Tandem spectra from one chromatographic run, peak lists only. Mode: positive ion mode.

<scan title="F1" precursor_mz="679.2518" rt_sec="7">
<mass_to_charge>337.105 338.109 365.136 366.141 367.144</mass_to_charge>
<intensity>58 10 100 24 3</intensity>
</scan>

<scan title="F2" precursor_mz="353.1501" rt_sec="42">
<mass_to_charge>131.002 133.018 149.013 151.029 171.035 173.050 189.044 191.060 207.055 209.071 219.055 220.059 237.066 307.145</mass_to_charge>
<intensity>9 20 9 19 11 9 33 62 36 83 75 9 100 10</intensity>
</scan>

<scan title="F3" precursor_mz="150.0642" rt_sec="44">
<mass_to_charge>77.039 95.050 96.054 105.036 106.040</mass_to_charge>
<intensity>19 37 4 100 8</intensity>
</scan>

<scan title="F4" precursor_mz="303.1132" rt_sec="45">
<mass_to_charge>102.093 105.034 115.007 123.115 145.019 154.076 157.086 169.018 187.029 205.040 206.044 209.070 223.051 303.114</mass_to_charge>
<intensity>47 10 14 13 18 14 32 27 80 100 9 17 10 15</intensity>
</scan>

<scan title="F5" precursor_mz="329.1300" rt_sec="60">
<mass_to_charge>105.035 149.061 150.065 161.051 169.019 171.089 180.094 187.031 199.067 205.040 217.077 223.051 235.090 311.120</mass_to_charge>
<intensity>22 100 2 5 4 3 4 10 4 14 8 4 3 4</intensity>
</scan>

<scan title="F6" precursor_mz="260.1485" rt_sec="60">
<mass_to_charge>105.036 107.086 118.047 125.098 127.053 143.107 144.063 162.083 165.045 171.087 180.092 199.065 217.077 235.087</mass_to_charge>
<intensity>16 9 12 12 15 10 13 12 8 100 72 25 69 13</intensity>
</scan>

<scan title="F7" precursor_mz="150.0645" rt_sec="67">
<mass_to_charge>77.039 95.051 105.036 106.041 137.024</mass_to_charge>
<intensity>21 35 100 5 4</intensity>
</scan>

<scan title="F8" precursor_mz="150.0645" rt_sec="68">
<mass_to_charge>77.040 95.051 105.036 106.038 137.024</mass_to_charge>
<intensity>21 32 100 9 2</intensity>
</scan>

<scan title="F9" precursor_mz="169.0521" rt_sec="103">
<mass_to_charge>68.999 81.034 84.962 109.025 109.067 111.010 111.046 112.012 124.016 126.033 141.056 142.060</mass_to_charge>
<intensity>8 6 6 3 3 100 4 7 3 20 23 3</intensity>
</scan>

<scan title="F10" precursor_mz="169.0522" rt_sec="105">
<mass_to_charge>68.999 81.034 84.961 97.031 98.039 109.029 110.035 111.009 111.045 116.969 124.018 126.034 141.057 142.066</mass_to_charge>
<intensity>16 4 5 3 2 3 2 100 3 2 3 23 38 3</intensity>
</scan>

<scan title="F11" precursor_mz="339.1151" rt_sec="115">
<mass_to_charge>105.036 163.078 199.032 215.023 235.051 261.032 337.110</mass_to_charge>
<intensity>37 31 5 4 9 4 100</intensity>
</scan>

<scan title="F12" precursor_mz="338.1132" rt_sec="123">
<mass_to_charge>105.038 215.027 285.067 338.115</mass_to_charge>
<intensity>46 21 17 100</intensity>
</scan>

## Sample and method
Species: Homo sapiens
Mass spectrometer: maXis
Preparation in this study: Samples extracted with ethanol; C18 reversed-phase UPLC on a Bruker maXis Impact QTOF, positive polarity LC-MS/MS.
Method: C18 RP-UPLC maXis Impact positive mode
Material: oral cavity swab
Clinical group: healthy late preterm infant
Accession: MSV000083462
